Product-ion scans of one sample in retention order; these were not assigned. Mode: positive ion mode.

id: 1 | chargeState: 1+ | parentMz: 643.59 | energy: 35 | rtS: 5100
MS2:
{625.40, 100%}
{335.51, 54%}
{336.48, 28%}
{594.30, 25%}
{481.04, 22%}
{569.34, 19%}
{643.57, 14%}
{615.76, 13%}
{528.40, 13%}
{253.24, 12%}
{601.31, 12%}
{536.94, 12%}
{309.54, 11%}
{471.16, 10%}
{375.33, 10%}
{597.55, 10%}
{372.32, 10%}
{393.38, 10%}
{463.98, 10%}
{463.35, 9%}
{545.40, 9%}
{565.29, 8%}
{439.36, 8%}
{397.31, 8%}
{266.23, 8%}
{303.01, 7%}
{511.23, 7%}
{274.18, 7%}

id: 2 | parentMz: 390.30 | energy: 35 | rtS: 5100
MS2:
{341.28, 100%}
{358.93, 6%}
{372.23, 5%}
{355.03, 5%}

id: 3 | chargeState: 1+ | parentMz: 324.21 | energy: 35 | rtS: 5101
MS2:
{268.10, 100%}
{212.07, 3%}

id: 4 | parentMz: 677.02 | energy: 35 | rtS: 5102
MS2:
{658.80, 100%}
{640.47, 24%}
{539.04, 23%}
{659.69, 18%}
{616.65, 16%}
{572.49, 16%}
{526.52, 13%}
{603.77, 13%}
{617.48, 12%}
{390.95, 11%}
{630.86, 10%}
{291.42, 10%}
{561.05, 9%}
{446.37, 9%}
{455.23, 9%}
{566.89, 8%}
{627.14, 8%}
{251.16, 8%}
{368.28, 8%}
{379.39, 8%}
{387.19, 8%}
{361.12, 7%}
{375.25, 7%}
{397.25, 7%}
{417.48, 6%}
{489.27, 6%}
{364.62, 6%}
{618.31, 6%}

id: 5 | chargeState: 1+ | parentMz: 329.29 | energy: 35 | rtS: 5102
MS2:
{311.13, 100%}
{252.92, 13%}
{283.33, 10%}
{250.64, 8%}
{255.01, 6%}
{297.07, 6%}
{229.16, 5%}
{287.91, 5%}
{293.25, 5%}
{130.97, 4%}
{300.21, 4%}
{200.97, 4%}
{215.11, 4%}
{295.11, 3%}
{156.99, 3%}
{328.97, 3%}
{228.48, 3%}
{94.80, 3%}
{175.01, 3%}
{144.94, 3%}
{309.30, 3%}
{290.04, 3%}
{140.85, 2%}
{199.20, 2%}
{187.14, 2%}
{162.98, 2%}
{225.08, 2%}
{122.95, 2%}

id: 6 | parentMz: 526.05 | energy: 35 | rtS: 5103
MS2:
{507.70, 100%}
{508.81, 73%}
{465.15, 60%}
{308.96, 33%}
{239.23, 31%}
{481.34, 26%}
{466.65, 26%}
{366.69, 21%}
{327.21, 18%}
{493.46, 17%}
{336.88, 17%}
{295.29, 16%}
{353.18, 15%}
{438.18, 15%}
{395.23, 15%}
{495.49, 14%}
{399.53, 13%}
{451.14, 12%}
{385.22, 12%}
{307.15, 11%}
{502.65, 10%}
{235.16, 10%}
{368.04, 10%}
{367.33, 10%}
{463.45, 10%}
{219.10, 10%}
{389.28, 10%}
{220.86, 9%}

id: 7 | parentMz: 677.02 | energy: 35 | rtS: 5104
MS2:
{658.98, 100%}
{391.33, 72%}
{595.37, 63%}
{589.47, 53%}
{626.81, 46%}
{421.03, 37%}
{463.28, 37%}
{352.24, 36%}
{613.07, 34%}
{407.22, 27%}
{650.20, 25%}
{645.74, 25%}
{516.56, 25%}
{479.48, 25%}
{412.40, 24%}
{636.47, 22%}
{467.26, 21%}
{247.01, 21%}
{461.31, 18%}
{411.18, 18%}
{457.02, 18%}
{515.16, 18%}
{480.21, 18%}
{289.22, 17%}
{640.46, 17%}
{299.37, 17%}
{571.39, 17%}
{519.28, 17%}

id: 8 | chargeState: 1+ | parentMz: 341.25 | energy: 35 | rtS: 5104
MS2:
{324.22, 100%}
{248.24, 8%}
{218.12, 3%}
{293.22, 3%}
{300.84, 3%}
{306.24, 3%}
{150.07, 3%}
{325.21, 2%}
{296.15, 2%}
{136.06, 2%}
{247.28, 2%}
{135.12, 2%}
{232.07, 2%}
{300.24, 2%}
{246.21, 2%}
{217.14, 2%}
{120.93, 2%}

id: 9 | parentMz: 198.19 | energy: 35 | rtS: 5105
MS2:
{82.87, 100%}
{96.85, 93%}
{106.90, 61%}
{80.82, 53%}
{121.01, 49%}
{94.88, 49%}
{68.82, 43%}
{92.94, 40%}
{113.89, 33%}
{180.04, 32%}
{110.85, 30%}
{99.98, 29%}
{78.95, 20%}
{85.83, 19%}
{125.00, 18%}
{71.86, 17%}
{66.81, 17%}
{127.96, 16%}
{163.05, 15%}
{155.96, 13%}
{108.96, 13%}
{109.97, 13%}
{71.02, 11%}
{123.01, 10%}
{84.85, 10%}
{139.06, 10%}
{181.13, 10%}
{124.02, 8%}

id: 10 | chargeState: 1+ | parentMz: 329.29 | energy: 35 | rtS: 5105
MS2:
{311.18, 100%}
{252.85, 10%}
{283.27, 10%}
{250.94, 9%}
{297.17, 8%}
{185.03, 5%}
{293.33, 5%}
{143.00, 5%}
{249.15, 5%}
{312.27, 4%}
{254.97, 3%}
{282.61, 3%}
{214.10, 3%}
{110.94, 3%}
{287.88, 3%}
{156.46, 3%}
{229.12, 3%}
{187.07, 3%}
{295.11, 3%}
{170.98, 3%}
{97.07, 2%}
{199.22, 2%}
{131.04, 2%}
{154.99, 2%}
{315.25, 2%}

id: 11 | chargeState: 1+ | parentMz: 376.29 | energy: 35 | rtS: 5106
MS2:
{341.25, 100%}
{359.05, 52%}
{358.11, 51%}
{308.32, 44%}
{327.17, 37%}
{304.82, 30%}
{340.61, 29%}
{305.52, 28%}
{331.03, 17%}
{347.07, 16%}
{335.30, 12%}
{332.36, 11%}
{172.89, 10%}
{367.84, 10%}
{314.10, 10%}
{138.80, 9%}
{376.20, 9%}
{277.25, 9%}
{297.05, 8%}
{269.26, 7%}
{242.92, 7%}
{309.29, 7%}
{290.56, 7%}
{348.27, 7%}
{266.11, 7%}
{123.02, 6%}
{191.15, 6%}
{133.02, 6%}

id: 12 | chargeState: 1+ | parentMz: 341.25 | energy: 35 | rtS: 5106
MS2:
{324.20, 100%}
{121.03, 5%}
{248.21, 5%}
{136.03, 4%}
{135.00, 3%}
{300.31, 3%}
{296.14, 3%}
{247.20, 3%}
{293.03, 2%}
{122.01, 2%}
{306.34, 2%}
{232.11, 2%}

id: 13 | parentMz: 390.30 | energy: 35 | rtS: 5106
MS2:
{341.19, 100%}
{359.20, 5%}
{372.88, 4%}
{372.12, 4%}
{323.21, 2%}

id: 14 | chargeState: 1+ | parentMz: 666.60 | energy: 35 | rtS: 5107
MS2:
{649.29, 100%}
{620.81, 51%}
{650.13, 34%}
{626.31, 26%}
{623.23, 24%}
{639.59, 23%}
{572.76, 22%}
{593.45, 21%}
{631.61, 21%}
{330.91, 20%}
{257.27, 19%}
{311.53, 18%}
{439.69, 17%}
{549.64, 17%}
{345.21, 17%}
{423.49, 16%}
{613.35, 16%}
{451.59, 13%}
{500.06, 13%}
{485.86, 13%}
{445.40, 12%}
{645.25, 12%}
{415.76, 12%}
{604.23, 12%}
{611.56, 11%}
{239.01, 10%}
{633.40, 10%}
{443.30, 10%}

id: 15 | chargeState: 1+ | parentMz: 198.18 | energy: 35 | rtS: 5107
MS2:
{82.85, 100%}
{96.95, 69%}
{68.82, 60%}
{106.88, 57%}
{121.00, 46%}
{94.94, 46%}
{80.87, 44%}
{92.85, 42%}
{99.87, 41%}
{113.90, 37%}
{110.91, 35%}
{179.95, 29%}
{85.92, 29%}
{163.05, 23%}
{78.88, 17%}
{156.12, 16%}
{134.97, 15%}
{128.08, 15%}
{124.95, 15%}
{66.90, 15%}
{71.91, 12%}
{108.95, 12%}
{96.06, 10%}
{139.08, 10%}
{70.87, 9%}
{124.16, 9%}
{142.04, 9%}
{123.26, 8%}

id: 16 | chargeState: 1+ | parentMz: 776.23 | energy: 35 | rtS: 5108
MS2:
{281.03, 100%}
{740.11, 72%}
{502.96, 69%}
{740.86, 55%}
{429.19, 37%}
{370.94, 36%}
{518.93, 29%}
{355.11, 26%}
{757.60, 24%}
{635.61, 17%}
{715.54, 14%}
{341.36, 13%}
{251.04, 13%}
{444.94, 12%}
{667.39, 12%}
{603.47, 12%}
{324.88, 12%}
{732.74, 12%}
{659.21, 10%}
{543.26, 10%}
{297.73, 10%}
{499.81, 8%}
{761.41, 8%}
{253.81, 8%}
{219.06, 7%}
{611.40, 7%}
{756.32, 7%}
{601.34, 7%}

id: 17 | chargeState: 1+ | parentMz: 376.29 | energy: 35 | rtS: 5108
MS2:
{341.18, 100%}
{358.72, 66%}
{305.26, 36%}
{327.18, 33%}
{344.71, 20%}
{367.95, 19%}
{241.36, 12%}
{359.39, 12%}
{317.17, 9%}
{134.98, 9%}
{288.14, 8%}
{331.21, 8%}
{120.86, 8%}
{339.61, 8%}
{320.51, 8%}
{298.73, 7%}
{367.24, 6%}
{348.30, 6%}
{308.65, 6%}
{334.30, 5%}
{267.20, 5%}
{306.28, 5%}
{245.14, 5%}
{312.55, 5%}
{291.21, 5%}
{173.00, 5%}
{160.07, 5%}
{259.20, 4%}

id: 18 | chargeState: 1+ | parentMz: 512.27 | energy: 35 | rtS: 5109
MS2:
{495.17, 100%}
{493.94, 56%}
{377.73, 38%}
{504.29, 30%}
{470.83, 24%}
{427.20, 24%}
{474.27, 19%}
{248.02, 18%}
{466.41, 18%}
{467.36, 17%}
{481.33, 16%}
{341.32, 15%}
{450.34, 15%}
{157.12, 15%}
{343.13, 15%}
{337.05, 13%}
{335.14, 13%}
{249.15, 13%}
{407.06, 13%}
{358.21, 12%}
{350.02, 12%}
{196.08, 11%}
{348.23, 10%}
{456.05, 10%}
{453.04, 10%}
{451.15, 10%}
{476.95, 9%}
{221.28, 9%}

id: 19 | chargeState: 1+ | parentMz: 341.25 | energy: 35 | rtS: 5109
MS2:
{324.19, 100%}
{248.27, 5%}
{245.60, 4%}
{232.13, 3%}
{120.97, 3%}
{325.00, 3%}
{135.08, 3%}
{300.15, 3%}
{148.98, 3%}
{301.04, 2%}
{218.09, 2%}

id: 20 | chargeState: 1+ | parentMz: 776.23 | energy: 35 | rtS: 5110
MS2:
{740.50, 100%}
{503.06, 40%}
{429.03, 34%}
{281.05, 27%}
{758.95, 21%}
{341.04, 19%}
{518.45, 12%}
{444.72, 10%}
{757.23, 10%}
{621.00, 10%}
{370.81, 8%}
{353.06, 7%}
{355.01, 6%}
{631.30, 6%}
{741.28, 5%}
{701.50, 5%}
{395.27, 5%}
{321.91, 4%}
{313.61, 4%}
{717.34, 3%}
{405.47, 3%}
{613.43, 3%}
{592.44, 2%}
{729.15, 2%}
{418.33, 2%}
{253.03, 2%}
{715.72, 2%}
{415.10, 2%}

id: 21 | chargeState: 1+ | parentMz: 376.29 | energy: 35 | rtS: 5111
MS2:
{341.16, 100%}
{359.12, 95%}
{358.17, 65%}
{327.14, 45%}
{305.22, 19%}
{288.41, 16%}
{335.38, 14%}
{331.15, 13%}
{345.29, 12%}
{286.80, 11%}
{308.22, 10%}
{301.48, 9%}
{193.49, 9%}
{247.69, 9%}
{346.92, 8%}
{292.16, 8%}
{220.24, 8%}
{313.32, 8%}
{163.85, 7%}
{333.82, 7%}
{216.35, 6%}
{169.07, 6%}
{201.30, 6%}
{306.53, 6%}
{187.30, 6%}
{241.14, 6%}
{291.10, 5%}
{227.13, 5%}

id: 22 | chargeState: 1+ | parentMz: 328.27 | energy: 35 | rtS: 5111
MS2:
{310.19, 100%}
{250.33, 6%}
{282.17, 6%}
{249.33, 5%}
{228.09, 5%}
{214.18, 4%}
{292.17, 3%}
{156.02, 3%}
{143.09, 3%}
{154.98, 3%}
{311.17, 3%}
{297.23, 2%}

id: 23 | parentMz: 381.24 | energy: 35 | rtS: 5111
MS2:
{363.25, 100%}
{308.31, 45%}
{345.12, 5%}
{353.39, 5%}
{372.03, 5%}
{335.22, 4%}
{339.95, 3%}
{209.19, 3%}
{349.82, 2%}
{309.19, 2%}

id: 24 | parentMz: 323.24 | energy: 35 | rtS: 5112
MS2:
{268.05, 100%}
{305.16, 43%}
{183.08, 18%}
{149.00, 9%}
{287.07, 9%}
{135.03, 9%}
{196.85, 8%}
{245.20, 8%}
{247.28, 8%}
{295.19, 8%}
{277.15, 7%}
{169.00, 7%}
{249.15, 7%}
{156.83, 6%}
{121.06, 6%}
{142.97, 6%}
{212.32, 6%}
{263.15, 5%}
{110.83, 5%}
{179.01, 5%}
{151.09, 5%}
{170.91, 5%}
{124.97, 5%}
{130.96, 5%}
{162.95, 5%}
{193.13, 5%}
{114.92, 5%}
{225.20, 4%}

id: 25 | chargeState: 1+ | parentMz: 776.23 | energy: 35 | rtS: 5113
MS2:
{740.56, 100%}
{281.05, 62%}
{502.99, 50%}
{354.99, 33%}
{758.50, 27%}
{388.31, 22%}
{340.99, 20%}
{460.04, 20%}
{441.18, 17%}
{370.94, 17%}
{725.53, 17%}
{754.64, 17%}
{579.11, 15%}
{487.35, 14%}
{429.05, 14%}
{353.34, 14%}
{518.86, 14%}
{444.86, 12%}
{266.97, 12%}
{467.31, 12%}
{736.52, 11%}
{250.77, 11%}
{488.97, 11%}
{757.35, 10%}
{265.03, 9%}
{699.26, 8%}
{358.78, 7%}
{712.91, 7%}

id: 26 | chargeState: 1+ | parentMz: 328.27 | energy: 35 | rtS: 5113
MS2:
{310.17, 100%}
{282.20, 9%}
{250.19, 4%}
{130.03, 4%}
{228.05, 4%}
{214.07, 3%}
{292.19, 3%}
{143.03, 3%}
{143.92, 3%}
{311.11, 3%}
{249.08, 2%}
{184.16, 2%}
{155.99, 2%}
{300.18, 2%}

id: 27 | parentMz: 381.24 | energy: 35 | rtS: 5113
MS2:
{363.22, 100%}
{308.40, 27%}
{364.12, 7%}
{335.12, 4%}
{337.12, 3%}
{321.33, 3%}
{209.09, 3%}
{310.54, 2%}
{345.04, 2%}
{372.04, 2%}
{252.93, 2%}
{325.22, 2%}
{323.26, 2%}

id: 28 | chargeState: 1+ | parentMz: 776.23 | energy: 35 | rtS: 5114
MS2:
{701.73, 100%}
{742.58, 87%}
{281.11, 81%}
{505.11, 81%}
{759.76, 66%}
{718.40, 60%}
{447.05, 57%}
{250.91, 52%}
{282.96, 51%}
{357.21, 48%}
{356.01, 45%}
{370.97, 44%}
{601.52, 42%}
{543.37, 41%}
{507.89, 41%}
{411.26, 37%}
{445.92, 36%}
{282.29, 34%}
{419.49, 32%}
{343.33, 32%}
{300.82, 32%}
{663.36, 31%}
{475.47, 31%}
{341.10, 31%}
{272.64, 26%}
{391.33, 25%}
{326.94, 24%}
{504.07, 24%}

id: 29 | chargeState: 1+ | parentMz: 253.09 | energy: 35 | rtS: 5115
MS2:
{150.96, 100%}
{253.07, 49%}
{235.14, 24%}
{238.07, 22%}
{197.04, 20%}
{225.09, 16%}
{128.90, 12%}
{217.11, 9%}
{194.87, 9%}
{207.10, 8%}
{211.14, 7%}
{152.05, 6%}
{169.00, 5%}
{122.97, 4%}
{166.98, 4%}
{209.14, 4%}
{181.98, 3%}
{102.94, 3%}
{171.00, 3%}
{239.10, 3%}
{136.98, 3%}
{211.98, 2%}
{210.17, 2%}
{183.18, 2%}
{251.12, 2%}
{107.07, 2%}

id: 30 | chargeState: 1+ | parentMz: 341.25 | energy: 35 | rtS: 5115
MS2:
{325.18, 100%}
{307.33, 7%}
{247.18, 4%}
{249.23, 3%}

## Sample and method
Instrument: LTQ-FT (Thermo Fisher Scientific)
Sample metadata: a blank or control run
Study: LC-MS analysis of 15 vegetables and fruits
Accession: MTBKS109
